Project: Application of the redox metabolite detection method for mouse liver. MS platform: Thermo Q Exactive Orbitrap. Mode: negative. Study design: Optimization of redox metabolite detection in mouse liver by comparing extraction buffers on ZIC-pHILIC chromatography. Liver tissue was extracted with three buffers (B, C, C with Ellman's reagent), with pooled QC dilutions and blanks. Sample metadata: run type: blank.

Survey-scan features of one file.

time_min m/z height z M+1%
0.08 324.988 4.0e4 - -
0.08 168.990 9.4e4 - -
0.08 512.269 8.0e4 1 40
0.08 224.060 4.6e4 - -
0.08 510.253 3.7e4 - -
0.08 197.082 3.4e4 - -
0.08 280.983 3.3e4 - -
0.08 536.266 2.8e4 - -
0.08 344.980 2.5e4 - -
0.08 528.264 2.5e4 - -
0.08 231.041 1.9e4 - -
0.08 242.986 1.9e4 - -
0.08 238.128 1.7e4 - -
0.11 313.812 2.3e4 - -
0.11 268.237 1.6e4 - -
0.13 96.978 6.0e4 - -
0.13 165.093 3.4e4 - -
0.16 294.767 6.2e4 - -
0.16 805.995 5.7e4 - -
0.16 236.880 5.6e4 - -
0.16 224.879 5.0e4 - -
0.16 314.731 4.4e4 - -
0.16 305.765 4.2e4 - -
0.16 255.249 4.0e4 - -
0.16 198.866 3.0e4 - -
0.16 325.151 2.8e4 - -
0.16 152.044 2.7e4 - -
0.16 88.041 2.7e4 - -
0.16 294.801 2.3e4 - -
0.16 234.873 2.3e4 - -
0.18 512.272 6.2e4 - -
0.18 478.267 5.6e4 1 49
0.18 458.241 5.2e4 - -
0.18 303.768 9.2e4 - -
0.18 205.833 8.7e4 - -
0.18 203.835 7.2e4 - -
0.18 136.863 7.1e4 - -
0.18 312.733 5.7e4 - -
0.18 238.879 4.6e4 - -
0.18 141.017 4.2e4 - -
0.18 245.920 4.0e4 - -
0.18 292.769 3.9e4 - -
0.18 903.950 3.5e4 - -
0.18 130.993 3.4e4 - -
0.18 166.088 3.4e4 - -
0.18 703.960 3.3e4 - -
0.18 494.261 3.2e4 - -
0.18 245.847 3.1e4 - -
0.18 247.845 3.1e4 - -
0.18 682.479 2.9e4 - -
0.18 285.801 2.8e4 - -
0.18 280.985 2.5e4 - -
0.18 230.988 2.5e4 - -
0.18 177.056 2.4e4 - -
0.18 310.735 2.3e4 - -
0.18 178.052 2.1e4 - -
0.18 306.987 2.1e4 - -
0.18 315.810 2.1e4 - -
0.18 383.700 1.8e4 - -
0.18 353.218 1.7e4 - -
0.21 88.988 9.4e4 - -
0.21 248.081 6.0e4 - -
0.21 213.013 5.6e4 - -
0.21 301.769 4.4e4 - -
0.21 296.764 4.0e4 - -
0.21 341.182 3.4e4 - -
0.21 167.072 3.4e4 - -
0.21 355.198 3.3e4 - -
0.21 173.046 3.0e4 - -
0.21 309.155 2.8e4 - -
0.21 207.831 2.8e4 - -
0.21 207.104 2.7e4 - -
0.21 225.151 2.3e4 - -
0.21 330.922 2.0e4 - -
0.21 293.145 1.8e4 - -
0.21 397.974 1.6e4 - -
0.23 283.257 1.9e4 - -
0.23 237.872 3.1e4 - -
0.23 547.963 3.0e4 - -
0.23 297.281 1.8e4 - -
0.23 252.944 1.8e4 - -
0.23 372.934 1.6e4 - -
0.26 153.056 3.1e4 - -
0.26 162.919 2.1e4 - -
0.26 227.197 1.9e4 - -
0.28 96.978 7.0e4 - -
0.28 116.929 4.6e4 - -
0.28 100.041 3.0e4 - -
0.28 103.999 3.0e4 - -
0.28 86.025 2.4e4 - -
0.28 96.989 2.3e4 - -
0.28 183.067 2.3e4 - -
0.28 213.144 2.3e4 - -
0.28 211.171 2.3e4 - -
0.28 207.866 2.2e4 - -
0.28 83.050 2.1e4 - -
0.28 242.873 1.6e4 - -
0.31 227.794 4.5e4 - -
0.31 291.028 4.1e4 - -
0.31 206.010 3.2e4 - -
0.31 447.968 2.7e4 - -
0.31 126.020 2.4e4 - -
0.31 137.061 2.1e4 - -
0.31 264.926 2.0e4 - -
0.31 245.845 1.9e4 - -
0.31 439.115 1.9e4 - -
0.31 263.031 1.8e4 - -
0.31 267.161 1.6e4 - -
0.33 125.025 3.9e4 - -
0.33 891.970 3.5e4 - -
0.33 991.964 3.2e4 - -
0.33 239.129 2.7e4 - -
0.33 166.051 2.6e4 - -
0.33 703.959 2.2e4 - -
0.33 332.174 2.0e4 - -
0.33 352.214 1.9e4 - -
0.33 259.036 1.8e4 - -
0.33 411.970 1.7e4 - -
0.36 181.087 4.2e4 - -
0.36 181.026 3.7e4 - -
0.36 364.991 3.1e4 - -
0.36 93.018 3.0e4 - -
0.36 625.975 2.9e4 - -
0.36 184.968 2.6e4 - -
0.36 306.986 2.5e4 - -
0.36 309.153 2.4e4 - -
0.36 221.155 2.2e4 - -
0.36 315.808 2.1e4 - -
0.36 255.160 1.7e4 - -
0.36 299.149 1.6e4 - -
0.38 108.046 2.7e4 - -
0.38 221.021 2.6e4 - -
0.38 299.259 2.5e4 - -
0.38 209.009 2.1e4 - -
0.38 228.075 1.8e4 - -
0.38 340.925 1.8e4 - -
0.41 139.040 3.2e4 - -
0.41 180.034 2.7e4 - -
0.41 167.038 2.5e4 - -
0.41 113.097 2.4e4 - -
0.41 301.475 2.0e4 - -
0.41 242.986 1.8e4 - -
0.43 225.150 2.9e4 - -
0.43 116.043 2.8e4 - -
0.43 242.873 2.0e4 - -
0.43 257.925 1.7e4 - -
0.46 460.254 9.4e4 1 28
0.46 267.144 5.4e4 - -
0.46 458.238 3.5e4 - -
0.46 165.092 3.1e4 - -
0.46 144.976 2.9e4 - -
0.46 179.072 2.6e4 - -
0.46 547.961 2.5e4 - -
0.46 456.222 2.2e4 - -
0.46 193.010 2.0e4 - -
0.48 478.264 6.3e4 1 34
0.48 512.269 5.2e4 - -
0.48 257.982 8.0e4 - -
0.48 324.989 5.4e4 - -
0.48 244.986 5.2e4 - -
0.48 306.986 4.9e4 - -
0.48 197.987 4.0e4 - -
0.48 93.019 3.5e4 - -
0.48 344.980 3.0e4 - -
0.48 280.983 2.8e4 - -
0.48 162.020 2.5e4 - -
0.48 223.077 2.5e4 - -
0.48 152.044 2.3e4 - -
0.48 341.180 2.1e4 - -
0.48 337.185 2.0e4 - -
0.51 96.978 8.6e4 - -
0.51 224.028 1.9e4 - -
0.51 86.025 1.8e4 - -
0.51 235.134 1.6e4 - -
0.53 151.052 2.5e4 - -
0.53 72.970 2.3e4 - -
0.53 236.871 2.3e4 - -
0.53 277.181 2.2e4 - -
0.56 92.025 4.4e4 - -
0.56 136.049 2.1e4 - -
0.56 184.938 1.9e4 - -
0.56 192.103 1.8e4 - -
0.56 292.767 1.8e4 - -
0.58 524.977 9.9e4 - -
0.58 460.254 6.6e4 - -
0.58 496.275 6.5e4 - -
0.58 724.968 5.5e4 - -
0.58 458.239 3.7e4 - -
0.58 257.982 3.5e4 - -
0.58 153.992 3.5e4 - -
0.58 97.030 3.4e4 - -
0.58 165.031 3.3e4 - -
0.58 227.794 3.3e4 - -
0.58 139.999 2.9e4 - -
0.58 137.061 2.5e4 - -
0.58 149.995 2.5e4 - -
0.58 175.025 2.4e4 - -
0.58 172.106 2.3e4 - -
0.58 309.154 2.3e4 - -
0.58 341.180 2.3e4 - -
